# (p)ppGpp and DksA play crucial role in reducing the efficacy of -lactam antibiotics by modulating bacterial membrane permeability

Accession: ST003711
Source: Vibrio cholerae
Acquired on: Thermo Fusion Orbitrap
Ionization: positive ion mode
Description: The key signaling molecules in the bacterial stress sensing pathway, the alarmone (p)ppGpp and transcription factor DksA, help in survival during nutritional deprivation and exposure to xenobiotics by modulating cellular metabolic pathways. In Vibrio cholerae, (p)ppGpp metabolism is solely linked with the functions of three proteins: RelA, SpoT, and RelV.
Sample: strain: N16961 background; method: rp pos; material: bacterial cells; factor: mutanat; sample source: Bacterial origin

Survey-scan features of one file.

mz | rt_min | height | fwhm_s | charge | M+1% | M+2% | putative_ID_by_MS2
268.1042 | 3.79 | 1.8e6 | 7 | 1 | 11 | - |
261.1445 | 3.79 | 4.2e4 | 7 | - | - | - |
269.1014 | 3.79 | 3.6e4 | 7 | - | - | - |
136.0618 | 3.79 | 3.3e4 | 9 | - | - | - |
462.1467 | 3.82 | 4.3e4 | 445 | - | - | - |
297.2287 | 3.82 | 3.4e4 | 7 | - | - | - |
194.1176 | 3.85 | 1.0e5 | 28 | 1 | 9 | - |
284.0991 | 3.91 | 3.3e6 | 9 | 1 | 12 | - | C10H14N5O5+
269.0882 | 3.91 | 8.7e5 | 7 | 1 | 11 | - |
137.0460 | 3.91 | 8.1e5 | 7 | 1 | 6 | 1 |
152.0569 | 3.91 | 5.7e5 | 9 | - | - | - | C5H6N5O+
291.0701 | 3.91 | 5.3e5 | 7 | 1 | 10 | - |
247.1289 | 3.91 | 3.9e5 | 7 | 1 | 9 | - | Val-Glu, C10H18N2O5 [M+H]+
307.0440 | 3.91 | 5.4e4 | 7 | - | - | - |
285.0962 | 3.91 | 5.4e4 | 5 | - | - | - |
306.0809 | 3.94 | 2.6e5 | 7 | 1 | 10 | - |
880.1897 | 3.97 | 7.5e4 | 18 | 1 | 33 | 10 |
199.1805 | 3.97 | 6.6e4 | 9 | - | - | - |
121.0649 | 4.03 | 4.9e4 | 74 | - | - | - |
375.1148 | 4.06 | 4.5e5 | 7 | 1 | 14 | - |
362.1559 | 4.06 | 4.4e4 | 5 | - | - | - |
163.9767 | 4.09 | 7.9e4 | 303 | 1 | 4 | - |
173.0785 | 4.09 | 6.4e4 | 7 | - | - | - |
268.1041 | 4.09 | 5.1e4 | 7 | - | - | - | C10H14N5O4+
137.0459 | 4.12 | 3.5e4 | 7 | - | - | - |
119.0190 | 4.18 | 4.2e4 | 81 | - | - | - |
495.6572 | 4.21 | 1.2e5 | 7 | - | - | - |
464.0814 | 4.24 | 3.3e5 | 9 | 1 | 15 | 3 | 2-[[9-[(2S,3S,4R,5R)-3,4-dihydroxy-5-(phosphonooxymethyl)oxolan-2-yl]purin-6-yl]amino]butanedioic acid, C14H18N5O11P [M+H]+
263.0696 | 4.27 | 2.8e5 | 7 | - | - | - | C9H15N2O5S+
285.0830 | 4.29 | 3.8e5 | 5 | - | - | - |
307.0649 | 4.29 | 2.5e5 | 5 | - | - | - |
153.0408 | 4.29 | 1.1e5 | 5 | - | - | - |
597.6783 | 4.32 | 6.8e5 | 9 | 2 | 49 | - |
608.6694 | 4.32 | 2.3e5 | 9 | 2 | 54 | - |
616.6517 | 4.32 | 7.0e4 | 9 | 2 | 43 | - |
627.6432 | 4.32 | 3.6e4 | 9 | - | - | - |
619.6605 | 4.35 | 9.4e4 | 9 | 2 | 57 | - |
609.6573 | 4.35 | 4.2e4 | 9 | 2 | 52 | - |
630.6515 | 4.35 | 3.8e4 | 11 | - | - | - |
624.1339 | 4.35 | 3.5e4 | 9 | 2 | 101 | - |
276.1079 | 4.38 | 4.8e5 | 5 | 1 | 13 | - |
298.0898 | 4.38 | 3.7e5 | 5 | 1 | 12 | - |
318.1660 | 4.41 | 7.5e4 | 7 | - | - | - | C13H24N3O6+
166.0864 | 4.47 | 1.5e6 | 7 | 1 | 11 | - | Phenylalanine, C9H11NO2 [M+H]+
120.0809 | 4.47 | 2.6e5 | 7 | - | - | - | C8H10N+
348.1766 | 4.47 | 4.8e4 | 9 | 1 | 15 | - |
374.6304 | 4.47 | 3.8e4 | 5 | - | - | - |
448.0866 | 4.47 | 3.4e4 | 11 | - | - | - |
384.7344 | 4.53 | 3.9e4 | 7 | - | - | - |
367.6408 | 4.59 | 6.1e4 | 7 | - | - | - |
808.3572 | 4.59 | 5.3e4 | 7 | - | - | - |
404.6823 | 4.59 | 3.6e4 | 9 | - | - | - |
525.1829 | 4.65 | 6.0e4 | 7 | 1 | 22 | - |
170.1596 | 4.65 | 5.2e4 | 5 | - | - | - |
243.1830 | 4.68 | 6.1e4 | 7 | - | - | - |
403.1276 | 4.68 | 4.4e4 | 271 | - | - | - |
261.1445 | 4.77 | 2.6e5 | 11 | 1 | 12 | - |
255.0588 | 4.86 | 1.5e5 | 19 | 1 | 8 | - | C8H12N2NaO6+
203.1390 | 4.86 | 5.4e4 | 7 | - | - | - |
233.0768 | 4.86 | 5.2e4 | 18 | 1 | 9 | - |
474.1177 | 4.86 | 3.7e4 | 7 | - | - | - |
302.1963 | 4.89 | 3.6e5 | 7 | - | - | - |
229.1546 | 4.89 | 3.8e4 | 5 | - | - | - |
220.1180 | 4.91 | 1.4e5 | 5 | - | - | - | pantothenic acid, C9H17NO5 [M+H]+
217.1046 | 4.91 | 8.5e4 | 7 | - | - | - |
242.0999 | 4.91 | 8.4e4 | 5 | - | - | - |
327.0936 | 4.91 | 6.2e4 | 5 | - | - | - |
195.1227 | 4.91 | 4.7e4 | 7 | - | - | - |
209.0421 | 4.94 | 3.3e5 | 5 | - | - | - |
169.0496 | 4.94 | 1.8e5 | 5 | - | - | - |
151.0390 | 4.94 | 3.7e4 | 5 | - | - | - |
233.1496 | 4.97 | 4.5e4 | 7 | - | - | - |
243.1830 | 5.00 | 1.7e5 | 5 | 2 | 30 | - |
149.0026 | 5.03 | 9.8e4 | 268 | - | - | - |
326.1099 | 5.12 | 1.9e6 | 7 | 1 | 13 | - |
348.0916 | 5.12 | 3.4e5 | 5 | - | - | - |
152.0567 | 5.12 | 7.4e4 | 5 | - | - | - |
364.0655 | 5.12 | 4.0e4 | 5 | - | - | - |
311.0987 | 5.18 | 2.9e5 | 5 | - | - | - | C12H15N4O6+
333.0806 | 5.18 | 1.2e5 | 5 | - | - | - | C12H14N4NaO6+
721.3154 | 5.18 | 5.5e4 | 5 | - | - | - |
229.1547 | 5.24 | 9.4e4 | 12 | - | - | - |
730.2426 | 5.27 | 2.2e5 | 7 | 1 | 33 | 7 |
365.6250 | 5.27 | 1.4e5 | 7 | 2 | 31 | - |
752.2253 | 5.27 | 4.4e4 | 5 | 1 | 35 | - |
221.1697 | 5.30 | 3.8e4 | 7 | 2 | 27 | - |
302.2074 | 5.30 | 3.7e4 | 7 | - | - | - |
205.0972 | 5.48 | 2.7e5 | 7 | 1 | 12 | - | Tryptophan, C11H12N2O2 [M+H]+
188.0706 | 5.48 | 9.4e4 | 7 | - | - | - |
293.1910 | 5.48 | 6.2e4 | 7 | 2 | 30 | - |
549.0781 | 5.53 | 1.9e5 | 7 | 2 | 39 | - |
728.2272 | 5.53 | 1.1e5 | 9 | 1 | 37 | - |
227.1754 | 5.53 | 1.0e5 | 5 | - | - | - | C12H23N2O2+
249.1574 | 5.53 | 5.7e4 | 5 | - | - | - |
364.6173 | 5.53 | 5.3e4 | 7 | - | - | - |
298.0970 | 5.56 | 9.3e5 | 7 | 1 | 11 | - | 5'-methylthioadenosine, C11H15N5O3S [M+H]+
261.1309 | 5.56 | 1.0e5 | 7 | - | - | - |
239.1489 | 5.56 | 7.4e4 | 7 | - | - | - |
185.1148 | 5.59 | 5.6e4 | 9 | - | - | - |
296.1354 | 5.74 | 5.3e4 | 5 | - | - | - |
396.5441 | 5.77 | 6.1e4 | 9 | 2 | 28 | - |
316.2119 | 5.80 | 9.7e4 | 5 | - | - | - |
231.1704 | 5.83 | 1.2e5 | 7 | - | - | - | C11H23N2O3+
125.0390 | 5.86 | 5.7e4 | 231 | - | - | - |
371.2169 | 5.89 | 1.2e5 | 9 | 3 | 55 | - |
556.3217 | 5.89 | 3.8e4 | 9 | 2 | 70 | - |
343.7079 | 5.92 | 4.9e4 | 7 | 2 | 29 | - |
185.0808 | 6.07 | 3.7e4 | 7 | - | - | - | C9H13O4+
305.1571 | 6.10 | 1.1e5 | 7 | - | - | - |
283.1752 | 6.10 | 8.8e4 | 7 | - | - | - |
300.2016 | 6.10 | 6.8e4 | 5 | - | - | - |
346.1974 | 6.13 | 4.0e5 | 7 | 1 | 17 | - |
162.9914 | 6.19 | 3.4e4 | 18 | - | - | - |
420.2287 | 6.25 | 3.5e4 | 9 | 3 | 58 | - |
417.5494 | 6.45 | 8.6e4 | 7 | - | - | - |
665.3177 | 6.48 | 4.6e4 | 11 | - | - | - |
349.1834 | 6.57 | 9.8e4 | 7 | - | - | - |
344.2280 | 6.57 | 9.5e4 | 7 | - | - | - | C14H30O8 [M+NH4]+
327.2014 | 6.57 | 7.9e4 | 7 | - | - | - |
80.0496 | 6.57 | 5.8e4 | 223 | - | - | - |
457.1120 | 6.60 | 2.0e5 | 7 | - | - | - | C17H22N4O9P+
245.1860 | 6.72 | 1.4e5 | 7 | 1 | 13 | - |
621.8420 | 6.75 | 4.2e4 | 11 | 2 | 63 | - |
414.8971 | 6.78 | 2.3e5 | 11 | 3 | 57 | - |
348.2135 | 6.81 | 7.5e4 | 9 | 3 | 48 | - |
377.2241 | 6.81 | 5.3e4 | 9 | 3 | 54 | - |
359.2290 | 6.96 | 8.6e4 | 5 | - | - | - | C16H31N4O5+
388.2542 | 6.99 | 6.6e4 | 7 | - | - | - |
393.2096 | 6.99 | 6.3e4 | 7 | - | - | - |
238.0994 | 6.99 | 4.7e4 | 5 | - | - | - |
377.1457 | 7.13 | 1.3e5 | 5 | 1 | 20 | - | C17H21N4O6+
340.2596 | 7.13 | 6.3e4 | 7 | - | - | - |
362.2415 | 7.13 | 5.4e4 | 7 | - | - | - |
399.1277 | 7.13 | 5.1e4 | 5 | - | - | - |
360.2130 | 7.22 | 1.7e5 | 7 | 1 | 16 | - | C16H30N3O6+
446.2609 | 7.25 | 9.8e4 | 5 | - | - | - |
443.7660 | 7.28 | 1.5e5 | 7 | 2 | 45 | - |
432.2804 | 7.28 | 6.7e4 | 7 | - | - | - |
437.2358 | 7.28 | 5.4e4 | 7 | - | - | - |
162.9914 | 7.31 | 3.5e4 | 25 | - | - | - |
87.0806 | 7.43 | 1.1e5 | 142 | 1 | 7 | - |
215.1754 | 7.46 | 6.2e4 | 7 | - | - | - | C11H23N2O2+
714.8575 | 7.46 | 3.7e4 | 5 | - | - | - |
476.3067 | 7.49 | 6.2e4 | 5 | - | - | - |
459.2801 | 7.49 | 4.6e4 | 7 | - | - | - |
239.0890 | 7.49 | 4.3e4 | 9 | - | - | - |
301.1687 | 7.52 | 4.3e4 | 328 | 1 | 22 | - |
241.0683 | 7.58 | 1.7e5 | 7 | - | - | - | C9H14NaO6+
80.0496 | 7.58 | 7.1e4 | 69 | - | - | - |
159.0652 | 7.58 | 5.3e4 | 7 | - | - | - |
236.1129 | 7.58 | 5.2e4 | 7 | - | - | - |
520.3329 | 7.64 | 8.6e4 | 7 | - | - | - | C22H46O12 [M+NH4]+
231.1703 | 7.64 | 7.0e4 | 7 | - | - | - | C11H23N2O3+
111.1169 | 7.66 | 8.0e4 | 525 | - | - | - | C8H15+
182.1903 | 7.66 | 5.0e4 | 7 | - | - | - |
609.3095 | 7.69 | 3.8e4 | 7 | - | - | - |
197.0785 | 7.75 | 4.7e4 | 9 | - | - | - |
569.3143 | 7.78 | 6.3e4 | 5 | - | - | - |
564.3592 | 7.78 | 5.6e4 | 7 | - | - | - |
547.3325 | 7.78 | 4.6e4 | 5 | - | - | - |
111.0806 | 7.81 | 9.0e4 | 21 | 1 | 8 | - | C7H11O+
475.3256 | 7.81 | 5.7e4 | 5 | - | - | - |
199.0941 | 7.84 | 8.9e4 | 12 | - | - | - |
175.0358 | 7.90 | 5.3e4 | 20 | - | - | - | C6H11N2S2+
608.3854 | 7.90 | 4.3e4 | 5 | - | - | - | C26H54O14 [M+NH4]+
197.0178 | 7.90 | 4.1e4 | 20 | - | - | - |
611.1973 | 7.96 | 6.3e4 | 7 | - | - | - |
134.9966 | 7.99 | 1.2e5 | 303 | - | - | - |
652.4113 | 7.99 | 4.1e4 | 5 | - | - | - |
487.2189 | 8.11 | 3.7e5 | 7 | 1 | 26 | - | C24H31N4O7+
218.2115 | 8.11 | 6.1e4 | 7 | - | - | - | C12H28NO2+
321.1309 | 8.14 | 2.2e5 | 11 | 1 | 13 | - |
167.1043 | 8.14 | 4.6e4 | 7 | - | - | - |
362.2224 | 8.14 | 4.4e4 | 5 | - | - | - |
299.1490 | 8.14 | 4.1e4 | 11 | - | - | - |
116.9860 | 8.20 | 2.7e5 | 243 | - | - | - |
142.1227 | 8.20 | 6.6e4 | 20 | - | - | - |
241.2037 | 8.20 | 5.4e4 | 9 | - | - | - |
304.2483 | 8.23 | 9.2e4 | 12 | - | - | - | C16H34NO4+
185.1149 | 8.26 | 7.5e5 | 9 | 1 | 9 | - |
163.1329 | 8.26 | 3.3e5 | 9 | 1 | 8 | - |
567.2989 | 8.26 | 4.3e4 | 11 | 2 | 58 | - |
564.8213 | 8.26 | 3.9e4 | 11 | 2 | 65 | - |
107.0704 | 8.29 | 5.6e4 | 9 | - | - | - |
589.3121 | 8.29 | 5.6e4 | 9 | 2 | 55 | - |
586.8343 | 8.29 | 5.4e4 | 11 | 2 | 56 | - |
567.3300 | 8.29 | 4.4e4 | 9 | 2 | 53 | - |
593.3660 | 8.29 | 4.4e4 | 7 | - | - | - |
223.1304 | 8.31 | 1.3e5 | 11 | 1 | 11 | - |
589.3430 | 8.31 | 5.8e4 | 9 | 2 | 47 | - |
608.8474 | 8.31 | 5.0e4 | 9 | 2 | 59 | - |
211.0941 | 8.34 | 2.1e5 | 7 | - | - | - |
611.3252 | 8.34 | 5.7e4 | 9 | 2 | 51 | - |
217.1435 | 8.34 | 4.5e4 | 7 | - | - | - |
103.0755 | 8.37 | 8.9e4 | 190 | - | - | - |
630.8604 | 8.37 | 5.7e4 | 9 | 2 | 68 | - |
633.3381 | 8.37 | 5.2e4 | 9 | 2 | 59 | - |
611.3562 | 8.37 | 5.0e4 | 9 | 2 | 61 | - |
633.3693 | 8.37 | 4.8e4 | 11 | 2 | 63 | - |
171.1492 | 8.37 | 4.6e4 | 11 | - | - | - |
